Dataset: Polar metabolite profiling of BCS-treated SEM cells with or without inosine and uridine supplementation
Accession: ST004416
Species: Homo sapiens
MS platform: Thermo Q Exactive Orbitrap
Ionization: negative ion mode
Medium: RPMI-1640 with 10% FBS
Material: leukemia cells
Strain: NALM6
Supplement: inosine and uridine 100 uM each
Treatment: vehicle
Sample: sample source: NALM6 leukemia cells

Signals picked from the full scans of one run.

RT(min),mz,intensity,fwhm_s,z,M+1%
7.48,308.099,8.8e5,14,-,-
7.48,439.148,7.6e5,11,-,-
7.48,379.032,7.6e5,22,-,-
7.48,448.122,5.2e5,18,-,-
7.48,288.041,5.0e5,20,-,-
7.48,432.127,4.2e5,19,-,-
7.48,438.093,2.8e5,15,-,-
7.48,316.117,2.5e5,13,-,-
7.48,409.079,1.4e5,22,-,-
7.50,664.119,8.7e5,13,-,-
7.50,344.031,7.4e5,15,-,-
7.50,202.974,4.0e5,14,-,-
7.50,395.064,3.3e5,30,-,-
7.50,365.043,2.7e5,23,-,-
7.50,378.036,2.5e5,25,-,-
7.51,145.025,1.3e6,17,-,-
7.51,145.004,1.2e6,5,-,-
7.51,145.063,1.1e6,6,-,-
7.51,145.030,3.7e5,5,-,-
7.51,467.085,3.1e5,15,-,-
7.51,466.133,2.4e5,15,-,-
7.51,320.052,2.3e5,16,-,-
7.51,112.014,1.8e5,9,-,-
7.51,461.074,1.8e5,21,-,-
7.53,290.041,2.3e5,21,-,-
7.53,339.047,2.2e5,14,-,-
7.53,184.980,2.1e5,6,-,-
7.55,195.811,1.2e6,13,-,-
7.55,199.806,1.0e6,10,-,-
7.55,380.064,8.0e5,8,-,-
7.55,219.051,7.6e5,43,-,-
7.55,158.995,4.8e5,30,-,-
7.55,305.015,3.6e5,17,-,-
7.57,160.843,6.2e5,13,-,-
7.57,217.030,4.5e5,23,-,-
7.57,223.046,3.5e5,10,-,-
7.57,361.022,2.9e5,11,-,-
7.57,159.068,2.5e5,9,-,-
7.57,311.051,2.5e5,6,-,-
7.57,183.014,2.2e5,20,-,-
